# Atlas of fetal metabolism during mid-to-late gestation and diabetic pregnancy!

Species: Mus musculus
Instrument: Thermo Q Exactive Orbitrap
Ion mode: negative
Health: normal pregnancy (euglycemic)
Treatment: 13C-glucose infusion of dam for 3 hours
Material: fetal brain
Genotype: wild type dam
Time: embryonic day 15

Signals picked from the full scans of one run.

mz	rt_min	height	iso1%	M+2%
172.045	5.86	3.0e4	-	-
336.896	5.86	2.9e4	-	-
323.071	5.86	2.9e4	-	-
216.086	5.86	2.8e4	-	-
339.091	5.86	2.8e4	-	-
414.069	5.86	2.7e4	-	-
306.082	5.86	2.7e4	-	-
205.081	5.86	2.6e4	-	-
377.153	5.86	2.4e4	-	-
329.122	5.86	2.2e4	-	-
201.086	5.86	2.0e4	-	-
308.055	5.86	1.9e4	-	-
313.002	5.86	1.8e4	-	-
179.033	5.86	1.7e4	-	-
170.995	5.91	2.1e5	-	-
187.107	5.91	1.7e5	-	-
114.041	5.91	1.5e5	-	-
293.995	5.91	1.3e5	-	-
381.029	5.91	9.4e4	-	-
226.037	5.91	8.1e4	-	-
114.058	5.91	7.9e4	-	-
114.051	5.91	7.7e4	-	-
116.927	5.91	7.2e4	-	-
180.037	5.91	5.4e4	-	-
212.021	5.91	5.3e4	-	-
312.118	5.91	4.9e4	-	-
317.109	5.91	4.1e4	-	-
305.009	5.91	3.7e4	-	-
334.100	5.91	3.5e4	-	-
135.021	5.91	3.5e4	-	-
114.087	5.91	3.2e4	-	-
406.900	5.91	3.0e4	-	-
114.039	5.91	3.0e4	-	-
232.923	5.91	2.9e4	-	-
114.018	5.91	2.9e4	-	-
154.945	5.91	2.9e4	-	-
390.979	5.91	2.9e4	-	-
138.021	5.91	2.8e4	-	-
414.149	5.91	2.4e4	-	-
166.077	5.91	2.2e4	-	-
118.021	5.91	2.0e4	-	-
86.023	5.91	1.9e4	-	-
300.118	5.91	1.9e4	-	-
188.022	5.91	1.7e4	-	-
481.150	5.91	1.6e4	-	-
354.029	5.97	2.2e5	13	-
132.028	5.97	1.9e5	-	-
354.081	5.97	1.6e5	16	-
252.107	5.97	1.2e5	-	-
114.068	5.97	1.2e5	-	-
405.101	5.97	1.1e5	-	-
594.206	5.97	1.0e5	30	-
399.094	5.97	1.0e5	-	-
361.138	5.97	9.3e4	-	-
114.050	5.97	8.9e4	-	-
242.039	5.97	8.6e4	-	-
413.134	5.97	7.8e4	-	-
586.175	5.97	6.3e4	-	-
182.995	5.97	5.9e4	-	-
218.021	5.97	4.6e4	-	-
277.085	5.97	4.6e4	-	-
166.016	5.97	4.6e4	-	-
351.072	5.97	4.3e4	-	-
217.117	5.97	3.7e4	-	-
392.057	5.97	3.6e4	-	-
371.107	5.97	3.4e4	-	-
115.051	5.97	3.0e4	-	-
602.238	5.97	3.0e4	-	-
394.073	5.97	2.7e4	-	-
220.081	5.97	2.7e4	-	-
178.053	5.97	2.6e4	-	-
181.061	5.97	2.6e4	-	-
283.077	5.97	2.1e4	-	-
129.037	5.97	2.0e4	-	-
369.108	5.97	1.8e4	-	-
308.011	5.97	1.7e4	-	-
114.956	5.97	1.7e4	-	-
334.989	6.02	1.5e5	-	-
239.002	6.02	1.4e5	-	-
135.045	6.02	1.1e5	-	-
369.096	6.02	1.0e5	-	-
316.979	6.02	1.0e5	-	-
252.064	6.02	9.0e4	-	-
135.022	6.02	7.7e4	-	-
106.942	6.02	6.6e4	-	-
308.993	6.02	6.6e4	-	-
282.083	6.02	6.2e4	-	-
114.058	6.02	6.1e4	-	-
135.032	6.02	6.0e4	-	-
238.005	6.02	5.4e4	-	-
167.011	6.02	5.1e4	-	-
180.039	6.02	4.9e4	-	-
163.038	6.02	4.2e4	-	-
114.060	6.02	4.0e4	-	-
180.071	6.02	3.8e4	-	-
135.035	6.02	3.8e4	-	-
229.046	6.02	3.7e4	-	-
333.993	6.02	3.5e4	-	-
333.010	6.02	3.4e4	-	-
135.009	6.02	3.2e4	-	-
223.070	6.02	2.8e4	-	-
332.133	6.02	2.7e4	-	-
255.033	6.02	2.4e4	-	-
335.040	6.02	2.0e4	-	-
211.037	6.07	9.2e4	-	-
159.075	6.07	7.7e4	-	-
544.224	6.07	6.9e4	-	-
294.086	6.07	6.4e4	-	-
522.242	6.07	6.2e4	-	-
279.051	6.07	6.0e4	-	-
273.027	6.07	5.4e4	-	-
114.070	6.07	5.1e4	-	-
331.068	6.07	3.1e4	-	-
378.102	6.07	2.8e4	-	-
152.533	6.07	2.5e4	-	-
232.092	6.07	2.1e4	-	-
330.065	6.07	1.9e4	-	-
114.046	6.07	1.9e4	-	-
345.065	6.07	1.8e4	-	-
216.013	6.07	1.4e4	-	-
240.142	6.07	1.3e4	-	-
262.143	6.07	1.3e4	-	-
159.039	6.12	1.2e5	-	-
356.063	6.12	7.2e4	-	-
135.023	6.12	7.0e4	-	-
552.256	6.12	4.3e4	-	-
135.070	6.12	4.2e4	-	-
135.049	6.12	3.2e4	-	-
304.078	6.12	2.7e4	-	-
356.117	6.12	2.7e4	-	-
183.027	6.12	2.5e4	-	-
338.001	6.12	2.5e4	-	-
166.021	6.12	2.0e4	-	-
245.112	6.18	1.1e5	-	-
362.100	6.18	8.9e4	-	-
141.065	6.18	8.2e4	-	-
363.151	6.18	7.7e4	-	-
326.071	6.18	6.1e4	-	-
502.274	6.18	5.6e4	-	-
175.071	6.18	5.4e4	-	-
339.190	6.18	5.1e4	-	-
160.059	6.18	4.1e4	-	-
338.053	6.18	2.9e4	-	-
135.039	6.18	2.9e4	-	-
135.018	6.18	2.9e4	-	-
347.056	6.18	2.8e4	-	-
175.023	6.18	2.2e4	-	-
195.049	6.18	1.8e4	-	-
350.107	6.18	1.5e4	-	-
100.002	6.18	1.4e4	-	-
327.157	6.23	9.2e4	-	-
135.046	6.23	7.3e4	-	-
361.123	6.23	4.9e4	-	-
206.101	6.23	3.7e4	-	-
325.039	6.23	3.4e4	-	-
182.973	6.23	3.1e4	-	-
120.065	6.23	3.0e4	-	-
238.049	6.23	2.9e4	-	-
182.947	6.23	2.4e4	-	-
94.969	6.23	2.0e4	-	-
343.112	6.23	1.9e4	-	-
141.090	6.23	1.6e4	-	-
152.070	6.23	1.4e4	-	-
365.118	6.28	1.8e5	-	-
158.117	6.28	1.7e5	9	-
103.002	6.28	1.6e5	-	-
73.028	6.28	1.6e5	-	-
347.107	6.28	1.5e5	-	-
309.044	6.28	1.5e5	14	-
141.015	6.28	1.3e5	-	-
262.128	6.28	1.3e5	16	-
99.043	6.28	1.2e5	-	-
160.096	6.28	9.1e4	-	-
185.005	6.28	8.3e4	-	-
203.102	6.28	7.0e4	-	-
135.043	6.28	6.4e4	-	-
225.036	6.28	5.5e4	-	-
195.073	6.28	5.4e4	-	-
355.050	6.28	5.3e4	-	-
383.201	6.28	5.1e4	-	-
178.107	6.28	4.6e4	-	-
364.134	6.28	4.2e4	-	-
334.196	6.28	3.7e4	-	-
544.305	6.28	3.6e4	-	-
381.222	6.28	3.2e4	-	-
201.123	6.28	3.1e4	-	-
154.016	6.28	3.0e4	-	-
191.054	6.28	2.7e4	-	-
209.065	6.28	2.4e4	-	-
161.055	6.28	2.3e4	-	-
236.076	6.28	2.3e4	-	-
224.997	6.28	2.3e4	-	-
193.033	6.28	2.2e4	-	-
352.122	6.28	2.0e4	-	-
97.025	6.28	1.7e4	-	-
174.039	6.33	1.4e5	-	-
182.971	6.33	6.8e4	-	-
353.154	6.33	6.7e4	-	-
345.101	6.33	5.1e4	-	-
197.020	6.33	4.2e4	-	-
204.086	6.33	4.1e4	-	-
173.080	6.33	3.7e4	-	-
290.067	6.33	2.6e4	-	-
341.035	6.33	2.1e4	-	-
296.133	6.33	2.0e4	-	-
332.123	6.33	1.6e4	-	-
303.056	6.38	1.9e5	9	-
335.047	6.38	1.8e5	-	-
315.091	6.38	1.0e5	24	-
323.077	6.38	9.0e4	21	-
182.937	6.38	7.4e4	-	-
182.954	6.38	6.1e4	-	-
437.067	6.38	5.2e4	-	-
267.023	6.38	4.0e4	-	-
247.046	6.38	3.9e4	-	-
406.146	6.38	3.5e4	-	-
413.069	6.38	3.4e4	-	-
168.016	6.38	3.0e4	-	-
455.077	6.38	2.6e4	-	-
178.813	6.38	2.2e4	-	-
353.087	6.38	1.9e4	-	-
173.117	6.38	1.9e4	-	-
140.917	6.44	9.3e4	-	-
142.915	6.44	9.1e4	-	-
252.934	6.44	8.2e4	-	-
158.981	6.44	3.9e4	-	-
182.980	6.44	2.3e4	-	-
178.070	6.44	2.2e4	-	-
74.992	6.44	1.9e4	-	-
80.915	6.49	2.0e5	-	-
78.917	6.49	1.9e5	-	-
359.046	6.49	1.7e5	13	-
146.080	6.49	1.5e5	-	-
258.981	6.49	1.4e5	19	96
307.065	6.49	1.2e5	15	-
198.070	6.49	1.2e5	-	-
254.931	6.49	7.0e4	-	-
377.056	6.49	6.5e4	-	-
333.067	6.49	5.8e4	-	-
248.943	6.49	4.5e4	-	-
256.058	6.49	2.9e4	-	-
378.095	6.49	2.2e4	-	-
284.123	6.49	2.1e4	-	-
317.999	6.49	1.8e4	-	-
272.053	6.54	9.1e4	-	-
218.041	6.54	7.9e4	-	-
269.960	6.54	7.8e4	-	-
271.958	6.54	7.4e4	-	-
206.787	6.54	5.8e4	-	-
96.957	6.54	5.3e4	-	-
246.945	6.54	4.7e4	-	-
303.000	6.54	4.6e4	-	-
158.845	6.54	4.2e4	-	-
224.011	6.54	4.1e4	-	-
219.035	6.54	3.4e4	-	-
211.082	6.54	3.3e4	-	-
159.540	6.54	2.9e4	-	-
208.785	6.54	2.9e4	-	-
192.986	6.54	2.7e4	-	-
252.053	6.54	2.7e4	-	-
223.048	6.54	2.5e4	-	-
94.991	6.54	2.5e4	-	-
220.038	6.54	2.3e4	-	-
164.834	6.59	2.2e5	-	-
201.800	6.59	1.6e5	-	-
92.926	6.59	1.3e5	-	-
94.923	6.59	9.8e4	-	-
134.893	6.59	9.5e4	-	-
132.866	6.59	9.4e4	-	-
257.817	6.59	9.1e4	-	-
165.032	6.59	7.1e4	-	-
193.813	6.59	6.5e4	-	-
282.117	6.59	4.8e4	-	-
312.906	6.59	3.5e4	-	-
330.058	6.59	3.2e4	-	-
136.876	6.59	2.6e4	-	-
74.960	6.59	2.6e4	-	-
218.939	6.59	2.2e4	-	-
166.042	6.65	7.2e4	-	-
252.882	6.65	7.2e4	-	-
134.863	6.65	5.2e4	-	-
96.978	6.65	5.2e4	-	-
239.113	6.65	5.1e4	-	-
274.050	6.65	3.6e4	-	-
139.982	6.65	2.8e4	-	-
184.988	6.65	2.8e4	-	-
248.977	6.65	2.4e4	-	-
260.996	6.70	2.3e5	14	85
305.043	6.70	1.7e5	-	-
118.043	6.70	8.8e4	-	-
227.031	6.70	8.7e4	-	-
304.014	6.70	7.2e4	-	-
325.092	6.70	6.8e4	-	-
196.063	6.70	6.6e4	-	-
254.880	6.70	6.5e4	-	-
306.011	6.70	5.4e4	-	-
384.047	6.70	5.3e4	-	-
250.091	6.70	4.1e4	-	-
372.968	6.70	3.8e4	-	-
289.067	6.70	3.6e4	-	-
188.066	6.70	3.2e4	-	-
129.035	6.70	3.1e4	-	-
226.980	6.70	2.9e4	-	-
229.029	6.70	2.9e4	-	-
225.064	6.75	2.1e5	-	-
244.021	6.75	2.0e5	-	-
178.005	6.75	2.0e5	-	-
326.062	6.75	1.8e5	-	-
187.090	6.75	1.8e5	-	-
294.991	6.75	1.7e5	-	-
144.004	6.75	1.6e5	-	-
220.056	6.75	1.5e5	-	-
371.134	6.75	1.4e5	31	-
185.010	6.75	1.4e5	-	-
280.102	6.75	1.2e5	-	-
221.051	6.75	1.2e5	-	-
344.073	6.75	1.1e5	-	-
286.910	6.75	1.0e5	-	-
418.110	6.75	9.5e4	-	-
245.005	6.75	9.0e4	-	-
373.096	6.75	8.3e4	-	-
285.043	6.75	8.3e4	-	-
300.000	6.75	8.2e4	-	-
295.053	6.75	8.0e4	-	-
288.991	6.75	7.6e4	-	-
328.059	6.75	7.4e4	-	-
381.082	6.75	7.0e4	-	-
363.020	6.75	7.0e4	-	-
209.932	6.75	6.9e4	-	-
246.018	6.75	6.9e4	-	-
203.102	6.75	6.9e4	-	-
132.065	6.75	6.3e4	-	-
286.122	6.75	5.5e4	-	-
314.134	6.75	5.4e4	-	-
222.063	6.75	5.4e4	-	-
222.054	6.75	5.3e4	-	-
318.061	6.75	4.8e4	-	-
262.072	6.75	4.7e4	-	-
288.907	6.75	4.7e4	-	-
293.995	6.75	4.6e4	-	-
377.154	6.75	4.6e4	-	-
118.032	6.75	4.5e4	-	-
297.051	6.75	4.3e4	-	-
420.105	6.75	4.3e4	-	-
72.991	6.75	4.1e4	-	-
269.014	6.75	4.1e4	-	-
174.007	6.75	3.6e4	-	-
247.002	6.75	3.1e4	-	-
358.123	6.75	3.0e4	-	-
355.103	6.75	2.7e4	-	-
118.063	6.81	2.2e5	-	-
292.014	6.81	2.0e5	-	-
288.118	6.81	2.0e5	-	-
245.093	6.81	1.6e5	-	-
131.044	6.81	1.5e5	-	-
306.148	6.81	1.5e5	-	-
329.137	6.81	1.3e5	-	-
381.029	6.81	1.3e5	-	-
158.042	6.81	1.2e5	-	-
249.055	6.81	1.1e5	-	-
118.066	6.81	1.1e5	-	-
307.117	6.81	1.0e5	-	-
118.040	6.81	9.7e4	-	-
195.009	6.81	9.6e4	-	-
226.958	6.81	9.1e4	-	-
300.118	6.81	9.0e4	-	-
154.026	6.81	8.7e4	-	-
182.987	6.81	8.4e4	-	-
237.107	6.81	7.9e4	-	-
184.059	6.81	7.6e4	-	-
391.133	6.81	7.6e4	-	-
378.134	6.81	7.5e4	-	-
250.049	6.81	7.5e4	-	-
274.176	6.81	7.4e4	-	-
114.029	6.81	6.8e4	-	-
290.989	6.81	6.4e4	-	-
227.102	6.81	6.1e4	-	-
130.013	6.81	6.1e4	-	-
226.985	6.81	6.1e4	-	-
321.046	6.81	6.0e4	-	-
214.995	6.81	5.6e4	-	-
344.107	6.81	5.5e4	-	-
401.091	6.81	5.3e4	-	-
184.080	6.81	5.2e4	-	-
244.066	6.81	4.9e4	-	-
222.023	6.81	4.8e4	-	-
387.095	6.81	4.6e4	-	-
261.066	6.81	4.1e4	-	-
187.070	6.81	4.1e4	-	-
369.082	6.81	4.1e4	-	-
251.052	6.81	4.0e4	-	-
171.075	6.81	4.0e4	-	-
208.045	6.81	3.9e4	-	-
382.060	6.81	3.0e4	-	-
405.122	6.86	2.1e5	31	-
119.033	6.86	2.0e5	-	-
276.093	6.86	1.7e5	-	-
146.044	6.86	1.7e5	-	-
209.065	6.86	1.7e5	-	-
377.128	6.86	1.6e5	-	-
